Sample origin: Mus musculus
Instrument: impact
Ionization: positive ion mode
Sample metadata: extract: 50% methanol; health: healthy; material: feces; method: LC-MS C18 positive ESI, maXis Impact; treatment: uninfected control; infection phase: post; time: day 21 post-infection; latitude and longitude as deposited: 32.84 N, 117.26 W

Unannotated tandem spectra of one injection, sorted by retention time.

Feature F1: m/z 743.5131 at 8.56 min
Ion m/z	I(rel)
87.0486	60
99.0852	39
103.0441	29
108.0903	91
115.0805	39
117.0945	100
133.0914	22
137.1117	25
147.0689	13
157.1263	69
163.1001	20
166.1321	33
175.1369	83
176.1400	17
186.1280	31
233.1789	50
234.1803	15
313.2018	13
361.1864	18
371.2452	15
389.2530	32
419.2302	23
447.2958	20
477.2691	18
505.3358	15
593.3602	15
651.3994	20
741.4911	14

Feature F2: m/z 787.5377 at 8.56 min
Ion m/z	I(rel)
87.0472	15
99.0852	15
103.0427	19
108.0891	26
115.0789	37
117.0947	100
118.0986	14
131.0736	14
133.0911	14
137.1122	18
157.1239	32
175.1370	67
177.1148	12
186.1278	28
215.1505	11
233.1774	40
255.1614	12
331.2142	11
371.2432	22
389.2475	29
391.1953	17
447.2964	22
505.3402	26
507.2794	14
563.3713	19
623.3624	14
711.4445	13
739.4501	11

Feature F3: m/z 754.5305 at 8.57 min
Ion m/z	I(rel)
81.0365	21
87.0491	29
99.0848	46
103.0422	31
108.0905	32
115.0801	31
117.0950	100
133.0905	18
157.1265	33
163.1009	22
175.1362	83
191.0950	26
233.1781	40
347.1684	50
389.2552	23
405.2109	58
447.2946	19
463.2521	49
521.2988	43
522.2992	20
579.3341	70
637.3779	51
638.3885	25
695.4219	73
696.4290	20
751.4908	63
751.9969	39
752.4921	42

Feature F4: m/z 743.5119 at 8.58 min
Ion m/z	I(rel)
87.0487	40
99.0849	28
103.0426	24
108.0899	48
115.0797	32
117.0951	100
133.0896	15
137.1092	18
157.1087	22
157.1269	58
175.1361	74
186.1273	23
205.1092	18
233.1769	34
331.2123	20
361.1921	15
389.2517	34
419.2247	22
447.2937	29
448.3010	17
477.2664	16
505.3303	18
535.3132	23
593.3507	33
651.4001	21
709.4263	24
714.4835	17
714.9846	19

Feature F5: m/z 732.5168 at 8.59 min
Ion m/z	I(rel)
87.0488	40
99.0847	32
103.0436	57
108.0901	32
115.0803	34
117.0953	100
137.1096	29
147.0695	36
157.1071	23
157.1271	33
175.1369	66
205.1106	30
233.1776	36
306.2818	91
361.1856	46
389.2528	28
419.2269	68
447.2939	29
477.2691	55
535.3112	51
563.3814	27
593.3503	53
651.3943	80
652.4042	31
709.4390	59
728.9671	23
729.4780	55
729.9858	43

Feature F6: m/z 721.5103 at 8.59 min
Ion m/z	I(rel)
87.0494	56
99.0843	41
103.0442	20
108.0914	62
115.0806	27
117.0953	100
137.1102	29
157.1073	18
157.1263	50
161.0865	13
175.1356	80
179.1004	14
186.1275	12
233.1776	26
371.2386	15
389.2546	15
447.2919	14
491.2927	15
505.3359	14
607.3680	16
665.4121	12
692.4726	17
718.1165	28
718.4587	29
718.7936	18
719.1266	14
719.4630	13
719.5243	18

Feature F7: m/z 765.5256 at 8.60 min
Ion m/z	I(rel)
87.0491	31
108.0913	30
115.0797	30
117.0953	98
131.0753	23
133.0909	30
157.1077	56
157.1255	63
175.1382	100
186.1284	34
233.1788	60
313.1996	21
347.1719	19
371.2440	20
377.2163	18
389.2535	61
390.2509	23
405.2105	19
435.2564	24
447.2946	52
463.2539	23
505.3372	42
637.3745	27
725.4712	27
728.4974	18
753.4714	20
762.4860	20
763.5213	29

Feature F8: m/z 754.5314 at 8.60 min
Ion m/z	I(rel)
87.0491	47
99.0840	24
103.0430	49
108.0919	31
115.0791	46
117.0947	77
131.0740	25
133.0896	28
157.1252	55
163.0980	19
175.1361	68
233.1777	37
347.1700	19
405.2126	27
463.2552	35
521.2940	30
579.3376	21
637.3766	31
695.4194	42
696.4166	19
721.4791	18
750.9786	72
751.4774	100
751.9819	45
752.1458	23
752.4776	61
752.8135	19
752.9836	26

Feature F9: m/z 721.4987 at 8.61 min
Ion m/z	I(rel)
87.0494	42
99.0840	41
103.0436	23
108.0905	55
115.0791	40
117.0955	89
137.1114	32
157.1069	36
157.1274	45
175.1364	100
186.1262	21
233.1766	53
317.1608	17
375.2014	15
389.2507	32
433.2422	21
447.2965	24
491.2876	24
505.3336	21
607.3719	27
621.4009	15
665.4136	22
692.4575	14
692.9670	26
718.4660	31
718.7850	21
719.1297	16
719.5244	31

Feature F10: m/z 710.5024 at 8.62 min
Ion m/z	I(rel)
87.0485	24
99.0855	43
103.0434	90
115.0812	33
117.0946	95
133.0887	30
157.1250	36
161.0848	50
175.1360	73
179.1007	33
219.1249	21
233.1758	34
299.1475	27
375.1998	95
389.2544	29
433.2412	100
434.2470	25
491.2847	85
549.3262	91
550.3307	22
607.3680	86
608.3680	35
665.4075	82
666.4101	31
707.4735	63
707.9716	33
708.4605	28
708.7881	27

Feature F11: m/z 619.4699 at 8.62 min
Ion m/z	I(rel)
81.0757	7
87.0492	50
89.0656	13
99.0842	39
103.0435	8
108.0904	30
115.0801	16
117.0949	64
133.0890	23
137.1118	17
157.1245	13
175.1370	37
233.1768	15
299.1422	21
331.9571	8
353.9549	9
389.2559	9
393.9715	17
395.9700	7
415.9750	8
447.2970	16
455.9904	20
475.9954	15
477.9884	25
505.3423	11
540.0047	100
558.0192	32
617.4238	21

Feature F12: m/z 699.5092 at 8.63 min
Ion m/z	I(rel)
87.0482	56
99.0844	39
101.1023	28
103.0454	21
108.0895	82
115.0799	48
117.0956	100
133.0912	24
137.1111	55
157.1258	60
166.0939	12
166.1283	25
175.1364	70
177.1155	23
188.1093	13
195.1517	28
233.1777	53
291.2212	17
367.2748	15
639.4113	20
639.7524	19
670.4595	18
670.9592	13
696.4564	21
696.7791	15
697.0886	35
697.4236	43
697.7471	22

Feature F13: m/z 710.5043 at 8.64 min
Ion m/z	I(rel)
81.0348	24
87.0496	25
99.0856	53
103.0431	64
108.0919	22
115.0798	36
117.0943	69
157.1085	28
157.1260	51
161.0839	27
175.1354	39
233.1771	41
375.2016	57
389.2492	28
433.2444	100
434.2466	28
447.2975	23
491.2827	73
505.3321	22
549.3239	64
607.3712	51
654.1031	25
665.4119	73
666.4156	23
707.4503	57
707.9730	32
708.1252	29
708.4528	35

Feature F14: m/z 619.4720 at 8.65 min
Ion m/z	I(rel)
79.0700	11
87.0483	49
99.0854	29
108.0906	28
115.0801	20
117.0958	67
133.0902	11
137.1110	12
157.1255	35
175.1360	57
233.1786	16
289.9438	10
313.2002	13
331.2122	10
351.9673	12
389.2507	11
393.9749	20
415.9731	15
447.2891	13
455.9834	11
475.9937	21
477.9915	48
505.3346	10
525.2927	16
540.0066	100
558.0189	32
616.3947	12
617.4313	26

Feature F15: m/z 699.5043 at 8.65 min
Ion m/z	I(rel)
87.0493	58
99.0846	28
103.0429	19
108.0889	58
115.0800	49
117.0964	100
133.0914	55
137.1105	46
144.0841	24
157.1260	41
166.0941	23
175.1379	94
186.1269	30
188.1080	20
233.1787	20
234.1805	23
389.2196	19
389.2438	20
447.2920	21
505.2950	21
505.3281	25
639.4150	24
670.4592	30
671.4648	25
679.4194	20
697.0869	49
697.4344	43
697.7554	35

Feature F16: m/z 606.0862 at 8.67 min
Ion m/z	I(rel)
87.0475	37
99.0850	38
108.0908	21
115.0781	20
117.0952	68
133.0894	41
135.1201	18
157.1265	20
161.1360	21
175.1379	41
177.1133	21
257.2312	20
313.2002	23
331.2114	21
367.3335	23
369.3549	100
370.3535	24
385.3503	49
389.2513	54
447.2962	20
481.2645	19
505.3368	30
539.3072	26
563.3761	26
597.3493	34
603.4159	76
604.0473	21
604.3901	31

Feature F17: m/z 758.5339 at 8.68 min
Ion m/z	I(rel)
87.0492	49
99.0838	25
108.0913	42
115.0789	35
117.0948	100
131.0729	52
133.0901	43
157.1086	49
157.1261	45
175.1353	77
186.1268	33
233.1751	35
331.2085	28
389.2532	47
391.2316	31
447.2912	29
505.3372	39
507.3186	25
563.3653	23
565.3656	28
623.4033	28
681.4395	25
699.1104	23
737.4927	24
739.4676	23
755.4880	31
756.4863	27
756.8064	50

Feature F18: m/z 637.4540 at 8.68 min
Ion m/z	I(rel)
87.0490	7
99.0853	5
115.0807	14
117.0951	21
131.0748	9
132.1075	5
133.0910	7
157.1240	5
175.1355	17
233.1773	9
255.1597	5
331.2120	7
345.1914	5
389.2539	13
390.2530	5
403.2353	15
447.2936	9
461.2689	16
487.3271	5
505.3311	11
506.3390	6
519.3156	10
563.3757	8
577.3577	8
634.7304	6
635.0701	8
635.4141	100
635.7472	96

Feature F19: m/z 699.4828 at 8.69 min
Ion m/z	I(rel)
87.0483	25
99.0846	48
115.0808	30
117.0596	26
117.0952	76
133.0909	20
157.1073	26
157.1263	47
175.1369	64
186.1259	25
233.1782	30
313.2037	29
331.2034	22
389.2213	40
389.2534	52
419.2623	20
447.2601	43
447.2930	34
505.3019	25
563.3354	25
621.3825	26
639.4214	24
644.7544	22
670.4581	100
670.9608	82
679.4251	26
697.0854	29
697.4297	45

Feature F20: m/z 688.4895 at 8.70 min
Ion m/z	I(rel)
87.0484	23
99.0845	23
115.0799	26
117.0584	39
117.0952	76
157.1252	40
175.1001	24
175.1369	52
233.1776	28
313.1622	20
313.1988	21
389.2151	45
389.2544	26
447.2567	65
448.2599	24
505.3015	76
506.3052	20
563.3419	59
564.3484	20
621.3813	70
622.3866	21
669.7636	19
679.4265	77
680.4282	33
684.4440	23
684.7793	100
685.1168	97
685.4521	51

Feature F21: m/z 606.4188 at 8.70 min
Ion m/z	I(rel)
89.0645	40
99.0856	45
115.0813	29
117.0957	69
133.0892	33
157.1275	29
175.1369	66
177.1173	38
233.1816	23
313.2010	25
331.2095	47
389.2551	80
390.2559	27
433.2601	23
437.2473	25
447.2961	54
491.3038	31
505.3341	67
520.3246	26
563.3705	31
603.4189	100
604.0508	33
604.3571	27
604.4212	38
604.6932	51
604.9001	23

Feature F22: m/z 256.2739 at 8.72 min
Ion m/z	I(rel)
69.0755	21
70.0703	25
81.0745	37
83.0908	62
84.0851	82
98.1015	36
238.2564	100

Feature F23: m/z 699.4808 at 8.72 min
Ion m/z	I(rel)
99.0845	22
115.0802	26
117.0589	30
117.0946	100
144.0816	23
157.1231	26
175.1377	91
186.1271	22
233.1788	22
313.2027	34
331.2079	30
389.2128	31
389.2496	41
447.2559	29
447.2922	36
477.3051	26
505.3060	24
535.3459	21
563.3466	31
621.3893	26
639.7604	38
640.0873	21
670.4606	57
670.9606	57
679.4268	28
697.0903	33
697.4127	41
697.7554	29

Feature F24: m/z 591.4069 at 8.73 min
Ion m/z	I(rel)
87.0483	26
89.0649	50
99.0854	35
117.0957	100
132.1071	27
133.0918	29
175.1354	64
313.2024	52
331.2125	46
371.2458	35
389.2561	43
393.2083	50
437.2347	28
447.2908	73
469.2903	31
495.2874	28
505.3323	38
556.3394	26
563.3787	45
567.3414	27
588.3756	39
588.4327	31
588.8770	24
589.1302	30
589.3750	37
589.4211	32
589.6948	32

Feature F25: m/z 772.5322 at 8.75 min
Ion m/z	I(rel)
87.0488	36
99.0848	35
103.0425	18
108.0905	51
115.0794	53
117.0955	100
133.0900	13
137.1117	25
157.1270	36
159.1395	12
166.1321	13
175.1353	93
186.1264	15
233.1779	34
291.2175	14
361.1816	16
389.2546	28
419.2251	25
447.2932	23
477.2794	13
505.3291	20
535.3116	16
563.3798	14
593.3519	22
651.3954	24
709.4418	22
743.5068	13
767.4711	15

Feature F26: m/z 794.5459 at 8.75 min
Ion m/z	I(rel)
87.0485	22
99.0849	36
103.0426	24
108.0911	30
115.0783	19
117.0950	100
157.1062	33
157.1256	45
175.1364	87
186.1278	40
215.1487	22
233.1781	38
313.1969	17
331.2100	16
389.2494	37
405.2139	22
447.2961	26
505.3328	23
521.2991	23
563.3801	20
579.3337	21
637.3784	19
695.4255	26
753.4651	18
765.5071	19
791.5164	37
791.8511	37
792.1783	26

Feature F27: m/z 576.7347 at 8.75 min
Ion m/z	I(rel)
87.0497	45
89.0647	56
99.0851	36
115.0783	36
117.0939	88
133.0893	48
157.1253	58
175.1366	84
176.1416	31
313.2021	36
331.2091	51
389.2531	100
389.7402	26
418.2526	30
447.2971	94
505.3369	52
506.3450	37
509.3016	28
523.3151	30
567.3378	33
573.4146	45
574.3783	35
574.4226	45

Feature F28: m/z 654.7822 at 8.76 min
Ion m/z	I(rel)
99.0841	73
115.0784	29
117.0952	93
144.0791	29
157.1241	59
175.1363	100
177.1135	45
233.1782	30
305.1587	33
333.1892	35
373.2335	28
389.2533	54
419.2627	29
437.2337	43
447.2890	50
505.3368	70
535.3416	26
549.3369	31
563.3775	43
595.4030	51
595.7380	39
596.0695	46
621.4173	40
651.4279	26
652.0704	38
652.4150	39
652.7584	30
653.0634	87

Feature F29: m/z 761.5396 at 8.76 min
Ion m/z	I(rel)
87.0487	19
99.0844	26
103.0430	50
115.0797	39
117.0946	56
147.0691	24
157.1276	33
175.1361	51
186.1270	20
205.1101	35
233.1777	26
361.1845	38
419.2283	42
420.2280	16
477.2733	40
535.3099	52
593.3533	55
594.3535	16
651.3953	69
652.4003	17
709.4362	61
710.4382	26
757.9942	48
758.5026	100
759.0106	72
759.5167	59
759.8550	35
760.0131	18

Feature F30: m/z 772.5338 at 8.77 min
Ion m/z	I(rel)
87.0481	41
99.0841	54
101.0995	17
103.0435	27
108.0911	31
115.0804	31
117.0950	100
131.0741	16
157.1087	19
157.1254	40
175.1370	84
186.1284	28
233.1783	43
313.2050	17
331.2124	17
361.1864	24
389.2540	43
419.2255	16
447.2963	32
477.2699	22
505.3348	20
535.3107	21
593.3516	24
651.3965	33
709.4375	26
743.5056	21
744.0159	18
767.4790	28

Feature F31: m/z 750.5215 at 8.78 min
Ion m/z	I(rel)
87.0486	12
99.0847	9
103.0428	7
108.0905	20
115.0792	13
117.0949	29
137.1099	9
157.1256	16
175.1366	29
186.1298	7
233.1782	20
313.1996	5
375.1986	6
389.2518	7
433.2411	6
447.2951	9
491.2851	5
505.3373	8
549.3313	8
607.3704	6
665.4090	6
721.4892	9
723.4505	6
747.4879	81
747.8201	100
748.1553	76
748.4835	33
748.8253	18

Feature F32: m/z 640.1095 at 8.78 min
Ion m/z	I(rel)
87.0494	20
89.0649	34
99.0833	28
108.0910	27
115.0807	44
117.0952	100
133.0895	62
144.0824	22
157.1267	45
175.1376	66
177.1147	27
349.1900	21
389.2546	43
429.2855	18
447.2930	53
463.2922	19
505.3323	35
583.3355	22
615.7332	22
637.3997	51
637.7256	46
638.0706	38
638.3895	27

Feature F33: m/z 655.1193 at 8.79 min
Ion m/z	I(rel)
87.0470	25
89.0628	32
99.0843	24
108.0910	22
115.0825	27
117.0945	100
133.0892	44
157.1281	27
175.1379	64
186.1292	17
233.1789	37
313.2013	23
331.2072	24
371.2427	20
389.2512	50
447.2926	78
505.3351	41
563.3742	42
569.3129	22
595.3947	26
619.3900	18
621.4178	33
627.3612	18
641.3716	21
652.0766	20
652.4083	24
653.0580	58
653.4008	51

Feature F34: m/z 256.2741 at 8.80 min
Ion m/z	I(rel)
67.0594	13
69.0776	14
70.0713	28
83.0910	29
84.0859	93
85.1061	13
95.0904	14
97.1060	20
98.1014	40
224.2395	14
238.2570	100

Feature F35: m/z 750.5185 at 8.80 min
Ion m/z	I(rel)
87.0485	9
99.0846	5
103.0438	6
108.0896	13
115.0806	7
117.0951	21
157.1078	8
157.1259	14
175.1375	23
186.1268	8
233.1771	10
313.1993	5
331.2105	6
375.2005	8
389.2563	10
433.2431	11
447.2944	12
491.2854	7
505.3304	5
549.3313	6
607.3684	5
665.4062	10
723.4547	7
747.4850	100
747.8199	99
748.1522	85
748.4886	45
748.8230	15

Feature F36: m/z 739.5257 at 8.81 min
Ion m/z	I(rel)
99.0843	43
103.0434	33
115.0795	31
117.0946	100
157.1269	38
161.0845	23
175.1374	54
186.1293	42
233.1788	35
313.1997	32
375.2013	40
389.2555	48
409.2664	34
433.2452	52
438.2910	26
438.7899	24
447.2921	43
467.3115	35
491.2823	54
496.3304	34
505.3342	26
549.3231	36
607.3655	50
665.4051	48
723.4521	49
736.4930	62
736.9968	59
737.5022	60

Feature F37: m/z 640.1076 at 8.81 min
Ion m/z	I(rel)
87.0500	44
89.0643	35
99.0843	34
108.0901	37
115.0785	30
117.0948	100
133.0901	65
144.0816	34
157.1237	36
175.1346	60
177.1157	47
233.1750	39
313.1979	26
389.2583	67
447.2952	41
481.2654	29
505.3425	26
525.2908	40
563.3728	37
564.3796	24
583.3344	29
637.4002	47
637.7351	57
638.0601	28
638.3969	42

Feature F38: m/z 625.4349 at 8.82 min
Ion m/z	I(rel)
117.0948	6
175.1362	4
389.2537	4
477.9844	4
540.0070	11
558.0140	4
622.0296	100
623.0335	25
623.4005	5

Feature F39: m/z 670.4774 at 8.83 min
Ion m/z	I(rel)
87.0495	20
99.0844	44
115.0784	25
117.0946	100
133.0903	19
157.1042	26
157.1286	24
175.1376	46
233.1783	28
313.2012	36
331.2112	15
389.2551	74
390.2560	16
447.2949	86
461.2767	16
505.3379	59
506.3376	24
563.3758	45
564.3821	18
621.4171	43
667.7383	35
668.0750	37
668.4104	37
668.7458	34

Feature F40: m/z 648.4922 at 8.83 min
Ion m/z	I(rel)
87.0486	34
89.0640	9
99.0838	40
101.0996	15
108.0906	56
115.0801	37
117.0947	100
133.0889	19
137.1112	21
157.1271	52
175.1365	51
233.1782	34
367.2745	12
371.2461	9
389.2540	21
447.2936	22
506.3062	10
525.2978	10
563.3696	13
621.4167	17
625.4114	28
625.7456	23
626.0793	16
626.4132	10
641.3682	12
645.0797	40
645.4126	37
645.7400	13

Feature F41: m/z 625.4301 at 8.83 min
Ion m/z	I(rel)
117.0956	10
175.1355	4
389.2500	5
447.2946	6
477.9887	4
540.0058	14
622.0294	100
623.0352	24
623.3961	4

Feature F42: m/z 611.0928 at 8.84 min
Ion m/z	I(rel)
87.0492	27
89.0648	31
99.0850	34
103.0442	17
115.0811	19
117.0952	100
133.0897	48
157.1249	26
175.1362	42
177.1133	22
195.0965	16
233.1800	29
331.2122	16
389.2572	30
407.1935	17
447.2568	22
447.2964	39
495.2776	22
505.3314	28
535.3389	17
553.3166	24
563.3403	23
592.3625	18
608.0501	23
608.3829	62
608.7139	35
609.0398	26
609.3431	89

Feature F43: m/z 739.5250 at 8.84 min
Ion m/z	I(rel)
99.0830	28
115.0799	41
117.0950	100
157.1250	37
175.1371	56
233.1771	37
313.2029	27
375.2001	30
380.2458	40
389.2503	29
409.2724	41
433.2434	28
438.2897	54
447.2932	32
467.3145	52
467.8104	41
491.2857	32
496.3339	43
525.3509	38
549.3240	26
679.4608	28
718.1392	28
718.4735	37
718.8055	27
735.9738	39
736.4889	70
736.9860	40
737.4955	63

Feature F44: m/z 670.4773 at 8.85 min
Ion m/z	I(rel)
87.0494	20
99.0844	39
115.0796	29
117.0944	100
131.0751	31
132.1069	20
157.1270	40
175.1364	56
233.1787	24
313.2032	42
331.2105	41
389.2530	56
445.2728	20
447.2932	67
448.2999	19
462.2818	19
505.3362	79
506.3423	31
519.3156	23
563.3768	68
621.4166	39
667.7372	46
668.0681	32
668.4012	39
668.7582	47

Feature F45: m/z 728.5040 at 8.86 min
Ion m/z	I(rel)
87.0482	35
99.0854	35
108.0892	44
115.0802	40
117.0952	100
137.1113	40
157.1089	26
157.1255	47
175.1373	82
177.1182	20
186.1274	30
233.1766	36
306.2829	23
389.2172	31
389.2503	47
447.2583	34
447.2927	41
505.3030	19
505.3346	33
563.3384	24
563.3780	34
621.3888	26
679.4517	18
699.4763	39
699.9800	38
703.4621	28
703.7928	22
704.1331	22

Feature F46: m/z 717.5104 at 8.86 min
Ion m/z	I(rel)
87.0482	36
99.0847	51
115.0798	37
117.0596	46
117.0956	100
133.0905	28
157.1267	47
175.1020	19
175.1362	69
186.1136	16
233.1793	58
331.1747	24
371.2011	19
389.2170	64
389.2547	32
447.2615	93
448.2976	23
505.3034	65
506.3037	25
563.3477	66
621.3809	73
622.3884	26
658.7642	19
679.4272	74
680.4284	25
714.4802	65
714.9863	34
715.4783	22

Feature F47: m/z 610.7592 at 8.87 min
Ion m/z	I(rel)
87.0501	33
89.0633	24
99.0849	26
115.0812	29
117.0944	100
133.0904	51
144.0800	28
157.1248	34
175.1355	44
177.1179	36
233.1797	32
349.1839	25
389.2515	69
393.2113	35
411.2485	24
437.2344	36
447.2938	51
495.2767	29
505.3300	30
553.3196	54
563.3773	31
567.3339	25
608.0468	42
608.3813	30
609.0445	23

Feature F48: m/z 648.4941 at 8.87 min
Ion m/z	I(rel)
79.0694	22
87.0493	45
89.0648	14
99.0832	29
103.0451	19
103.0795	13
108.0902	49
115.0798	53
117.0959	100
132.1073	12
133.0893	33
157.1250	35
158.1290	12
175.1365	63
233.1768	37
331.2093	13
389.2538	16
390.2351	14
447.2856	16
505.3352	17
563.3796	17
583.3353	12
625.4080	29
625.7455	52
626.0842	24
645.0781	28
645.4227	50
646.4792	13

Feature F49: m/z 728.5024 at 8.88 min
Ion m/z	I(rel)
87.0475	25
99.0846	36
108.0889	30
115.0775	30
117.0951	100
137.1112	26
157.1116	22
157.1254	32
175.1360	66
233.1785	55
306.2827	20
331.2141	22
361.2216	24
389.2154	36
389.2538	53
447.2682	35
447.2933	48
505.3364	38
563.3461	27
563.3719	30
621.3906	24
651.4322	28
674.1171	22
699.4778	30
699.9814	33
703.4560	26
703.7871	25
709.4752	21

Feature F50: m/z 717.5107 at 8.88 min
Ion m/z	I(rel)
87.0484	24
99.0859	16
108.0908	20
115.0802	23
117.0584	45
117.0957	100
157.1260	38
175.1019	17
175.1356	56
186.1115	27
233.1779	34
331.2099	18
389.2174	38
389.2488	34
447.2584	47
448.2632	16
505.2995	65
506.3073	17
563.3431	47
564.3481	24
621.3811	69
622.3865	22
659.1102	17
679.4281	48
680.4306	21
714.4791	32
714.9850	26
715.4778	21

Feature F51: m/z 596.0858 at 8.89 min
Ion m/z	I(rel)
87.0482	33
99.0849	33
108.0911	31
117.0943	100
133.0899	38
157.1255	36
175.1365	51
177.1165	21
233.1772	19
313.2049	19
331.2109	44
349.1842	17
363.1649	25
371.2454	21
389.2505	50
393.2130	53
447.2931	53
451.2521	38
505.3314	30
509.2911	38
510.3037	16
563.3677	28
567.3365	40
568.3353	21
570.3639	16
593.3713	25
594.0406	22
594.3672	17
